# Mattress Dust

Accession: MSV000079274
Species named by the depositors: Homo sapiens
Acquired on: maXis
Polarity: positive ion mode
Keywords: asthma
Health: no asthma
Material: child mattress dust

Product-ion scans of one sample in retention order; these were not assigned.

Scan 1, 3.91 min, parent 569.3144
569.3138 100

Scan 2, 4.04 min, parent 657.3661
657.3672 100

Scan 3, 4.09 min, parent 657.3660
657.3677 100

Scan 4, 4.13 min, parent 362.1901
209.0496 16
227.0560 27
362.1907 100

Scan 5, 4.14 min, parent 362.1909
144.0812 32
245.0685 45
362.1916 100

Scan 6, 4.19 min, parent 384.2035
384.2043 100

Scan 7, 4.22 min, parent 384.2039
144.0766 27
382.1906 14
384.2015 100

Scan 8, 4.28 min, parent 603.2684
227.0586 54
228.0662 5
245.0702 45
246.0735 6
263.0800 36
415.1653 100
416.1678 36
417.1657 9
419.1553 5
433.1785 6

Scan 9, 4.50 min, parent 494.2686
133.0847 4
177.1105 6
491.2621 8
491.7690 6
494.2697 100

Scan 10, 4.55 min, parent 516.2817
133.0846 6
144.0770 6
166.0881 9
177.1133 6
221.1400 5
513.7747 9
514.2788 5
516.2825 100

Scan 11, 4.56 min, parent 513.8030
133.0850 100
144.0745 71
177.1112 73
221.1429 50
233.0716 79

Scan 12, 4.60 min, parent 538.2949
133.0866 4
144.0766 4
177.1092 7
221.1408 7
535.7897 9
538.2946 100

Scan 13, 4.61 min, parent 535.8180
133.0834 89
144.0784 100
166.0888 50
177.1125 61

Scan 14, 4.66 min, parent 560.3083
133.0837 12
144.0774 9
166.0903 9
177.1101 5
557.7993 12
560.3065 100

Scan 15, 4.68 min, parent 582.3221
133.0873 4
144.0734 5
166.0876 4
177.1145 6
188.0993 4
579.8134 8
582.3235 100

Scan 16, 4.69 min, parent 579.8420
133.0862 81
144.0763 64
166.0897 87
177.1147 100
188.1042 54
210.1167 43
221.1381 51

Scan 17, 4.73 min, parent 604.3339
133.0849 7
144.0750 5
177.1126 5
601.3263 5
604.3332 100

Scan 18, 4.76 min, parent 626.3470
133.0860 6
144.0773 9
166.0884 5
177.1113 9
188.1046 4
626.3469 100

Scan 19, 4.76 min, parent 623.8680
133.0867 77
144.0761 57
166.0888 100
177.1113 62
221.1413 46
613.3380 44

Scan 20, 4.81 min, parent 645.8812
133.0853 78
144.0748 53
166.0914 100
188.0992 49

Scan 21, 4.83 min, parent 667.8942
133.0845 100
144.0757 42
166.0891 41
177.1143 98
188.1012 85
210.1150 38
221.1370 44
525.3008 37

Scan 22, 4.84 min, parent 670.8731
133.0876 13
144.0768 10
166.0859 9
177.1122 11
188.1013 8
670.8762 100

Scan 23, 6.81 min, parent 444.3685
95.0858 11
99.0435 10
133.1006 7
147.1167 9
161.1314 7
245.2252 11
263.2384 12
307.2630 100
308.2667 31
323.2554 7
325.2737 29
326.2766 7
399.1829 7
444.3692 57

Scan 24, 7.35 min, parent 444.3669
95.0825 8
109.1005 7
123.1154 4
147.1150 5
155.1451 5
183.1356 19
199.1281 11
325.2732 100
326.2758 26
327.2839 5
444.3672 33

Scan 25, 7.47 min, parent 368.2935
287.1895 8
324.2672 39
325.2716 9
368.2939 100

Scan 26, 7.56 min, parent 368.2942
281.2941 13
282.3051 7
287.1932 5
296.1980 10
324.2694 16
325.2701 7
366.3505 13
368.2939 100

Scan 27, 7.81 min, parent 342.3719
184.2029 6
186.2195 13
202.2157 4
296.2931 14
297.3007 5
342.3714 100

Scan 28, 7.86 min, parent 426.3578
95.0854 5
99.0448 3
109.0998 3
123.1164 4
307.2627 100
308.2657 19
309.2675 4
426.3566 19

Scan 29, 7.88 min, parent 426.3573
95.0852 4
109.1019 4
307.2626 100
308.2652 24
309.2668 3
426.3563 14

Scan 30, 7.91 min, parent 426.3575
95.0851 5
109.1021 8
161.1337 5
307.2627 100
308.2667 18
322.3091 12
426.3590 19

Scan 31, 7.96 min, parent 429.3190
95.0836 3
109.1012 5
307.2618 23
308.2654 18
309.2636 5
426.3574 4
427.3642 5
429.3177 100

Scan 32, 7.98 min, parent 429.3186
307.2629 13
308.2650 16
309.2675 6
426.3594 3
429.3180 100

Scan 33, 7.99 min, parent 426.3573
95.0856 5
109.1024 5
123.1171 5
307.2618 100
308.2661 25
309.2680 3
322.3107 6
323.3086 6
426.3564 11

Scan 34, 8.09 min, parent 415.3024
281.2458 16
283.2625 6
295.2610 24
296.2670 11
369.1540 4
415.3034 100

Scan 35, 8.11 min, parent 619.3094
499.3599 8
617.3719 2
619.3096 100

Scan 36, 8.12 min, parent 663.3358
543.3851 6
544.3870 2
562.3944 2
663.3343 100

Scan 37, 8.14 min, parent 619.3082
177.1117 3
499.3620 10
617.3683 8
619.3077 100

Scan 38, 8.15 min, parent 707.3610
587.4142 6
605.4108 3
606.4196 4
607.4276 4
705.4116 4
707.3600 100

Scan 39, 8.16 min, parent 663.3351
543.3861 6
544.3914 4
663.3356 100

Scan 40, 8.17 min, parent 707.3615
588.4027 3
605.4156 3
607.4378 6
705.4747 4
707.3600 100

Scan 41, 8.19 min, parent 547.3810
545.3624 5
547.3801 100

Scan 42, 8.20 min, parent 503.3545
381.0975 4
399.1284 5
435.1422 4
501.3480 6
503.3549 100

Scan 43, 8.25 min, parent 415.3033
114.0922 5
132.1022 24
309.2776 31
310.2863 6
415.3024 100

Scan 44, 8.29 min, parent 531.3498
529.3694 13
531.3496 100

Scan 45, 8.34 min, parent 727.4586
727.4581 100

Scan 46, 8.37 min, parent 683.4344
683.4341 100

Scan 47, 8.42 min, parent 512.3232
133.0840 7
144.0762 7
166.0875 5
177.1135 7
289.1659 5
333.1888 5
509.3344 10
509.8122 8
510.3203 7
512.3223 100

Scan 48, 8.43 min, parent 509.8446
133.0849 4
421.2188 3
507.3290 100
508.3319 38

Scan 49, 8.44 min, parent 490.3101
133.0861 8
144.0775 8
177.1111 6
331.1714 6
333.1828 7
377.2112 6
378.2255 5
481.2617 7
487.3085 10
487.3555 18
487.8073 5
488.3622 8
490.3103 100

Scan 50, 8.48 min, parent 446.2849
133.0843 11
177.1166 11
283.2615 7
289.1623 7
377.2087 7
437.2383 6
443.3292 14
443.7757 11
444.2803 8
444.3397 11
446.2837 100

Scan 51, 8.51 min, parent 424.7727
121.0966 3
135.1129 3
247.2384 3
309.2780 88
310.2830 4
324.3250 100
325.3279 11
385.1769 4
424.7732 12

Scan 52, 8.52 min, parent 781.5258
133.0836 2
781.5250 100

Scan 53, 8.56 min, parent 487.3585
289.1547 2
485.3445 15
487.3598 100

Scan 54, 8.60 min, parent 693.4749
693.4740 100

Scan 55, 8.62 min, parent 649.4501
133.0859 1
649.4496 100

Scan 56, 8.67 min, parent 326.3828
184.2060 8
186.2231 76
187.2252 9
326.3811 100

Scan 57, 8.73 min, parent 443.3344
134.1142 1
309.2781 33
310.2819 7
311.2829 3
385.2950 2
441.3210 2
443.3342 100

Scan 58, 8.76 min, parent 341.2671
106.0873 1
283.2636 2
298.3426 1
326.3036 1
341.2666 100

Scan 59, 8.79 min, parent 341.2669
186.2202 10
283.2691 3
341.2655 100

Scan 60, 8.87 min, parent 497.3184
133.0852 9
144.0757 11
177.1131 8
377.2195 9
421.2289 7
494.8119 7
497.3171 100

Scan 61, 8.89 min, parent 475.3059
133.0871 8
134.0933 6
144.0784 11
166.0871 6
177.1128 7
221.1344 6
290.1720 6
375.2189 5
377.2187 11
437.2372 9
472.8006 9
473.3437 49
475.3041 100

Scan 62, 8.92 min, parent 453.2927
133.0876 10
450.7701 11
453.2921 100

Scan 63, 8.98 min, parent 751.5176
751.5189 100

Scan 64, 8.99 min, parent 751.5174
177.1088 1
751.5171 100

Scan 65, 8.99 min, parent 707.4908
707.4919 100

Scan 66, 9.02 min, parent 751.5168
751.5178 100

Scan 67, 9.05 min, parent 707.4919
707.4917 100

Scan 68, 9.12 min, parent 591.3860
589.4155 18
591.3866 100

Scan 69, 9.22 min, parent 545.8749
133.0846 47
144.0795 73
166.0885 61
177.1119 100
289.1628 41
333.1897 44
375.1974 24
377.2115 54

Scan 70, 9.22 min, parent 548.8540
133.0846 9
144.0762 8
166.0875 7
177.1131 8
333.1924 8
377.2120 11
546.4033 8
548.8565 100

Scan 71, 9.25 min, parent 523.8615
133.0869 100
144.0762 24
166.0886 34
177.1117 85
183.2071 22
188.1039 22
221.1386 32
283.1748 20
289.1588 24
327.2013 26
331.1793 22
333.1852 48
377.2147 38

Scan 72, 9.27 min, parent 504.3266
133.0860 8
166.0894 4
177.1106 10
221.1411 3
333.1876 8
347.1692 3
377.2166 8
378.2155 4
419.2242 6
481.2682 3
501.3109 4
501.3749 3
502.3631 4
504.3257 100

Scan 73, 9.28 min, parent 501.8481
133.0867 100
134.0926 20
144.0773 96
155.0958 40
166.0905 28
175.1008 25
177.1120 92
188.1032 33
221.1394 45
289.1605 22
333.1877 47
377.2156 55
413.2814 26
457.3096 22

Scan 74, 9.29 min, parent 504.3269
133.0853 6
144.0809 6
177.1134 4
221.1393 5
289.1658 4
375.1968 6
377.2060 6
421.2350 4
501.3186 5
501.8101 6
502.3789 5
504.3254 100

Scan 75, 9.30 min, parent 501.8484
133.0851 32
144.0768 100
177.1122 40
289.1599 31
333.1894 60
375.1953 21
377.2125 26
413.2827 32

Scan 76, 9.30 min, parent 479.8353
133.0867 100
144.0762 34
166.0882 47
177.1122 76
221.1384 23
243.1187 22
289.1653 20
331.1717 24
333.1870 37
375.2009 40
377.2101 66
419.2229 33
437.2364 23
457.3156 22

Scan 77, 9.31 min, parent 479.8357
133.0854 73
144.0752 100
177.1124 59
289.1541 28
333.1913 73
334.1901 19
377.2195 26
385.2575 19
391.1874 22
399.2752 23
421.2419 21
437.2364 17
457.2863 24
457.3153 29

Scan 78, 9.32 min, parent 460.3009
102.0647 3
133.0879 5
144.0763 2
166.0915 3
177.1111 4
333.1884 6
377.2127 6
421.2399 3
457.2975 3
457.7909 5
458.3568 3
460.2998 100

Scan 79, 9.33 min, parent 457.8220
133.0857 100
144.0782 59
166.0865 55
177.1099 69
221.1356 26
277.0987 30
309.2735 23
333.1884 70
349.1862 25
375.2127 23
377.2167 30
421.2421 31
435.7744 24
437.2377 58

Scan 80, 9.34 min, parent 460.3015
144.0768 4
166.0907 5
177.1118 5
333.1890 5
375.2047 3
377.2137 5
378.2138 3
385.2534 3
393.2018 3
437.2367 3
457.2927 3
457.3505 3
457.7897 3
460.3021 100

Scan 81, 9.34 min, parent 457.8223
117.0884 45
133.0843 94
144.0771 100
177.1132 88
221.1366 31
289.1613 47
309.2816 36
377.2122 68
419.2246 44
429.2913 34
435.2251 35
437.2422 33

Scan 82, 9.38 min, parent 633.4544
631.4341 2
633.4542 100

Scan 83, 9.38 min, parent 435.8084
144.0779 100
277.1013 99
333.1863 83

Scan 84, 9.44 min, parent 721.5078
177.1129 1
721.5079 100

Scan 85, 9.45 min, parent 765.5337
765.5364 100

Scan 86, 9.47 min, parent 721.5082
177.1173 1
721.5079 100

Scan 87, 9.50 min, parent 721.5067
721.5062 100

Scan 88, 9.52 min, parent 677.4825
677.4815 100

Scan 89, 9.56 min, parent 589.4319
589.4316 100

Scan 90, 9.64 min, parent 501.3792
501.3794 100

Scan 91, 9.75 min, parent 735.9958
102.0679 12
133.0858 100
144.0757 50
166.0903 42
175.0956 15
177.1105 50
188.1010 22
210.1149 32
221.1383 37
232.1276 15
289.1651 23
333.1890 25
419.2308 22
735.9965 17
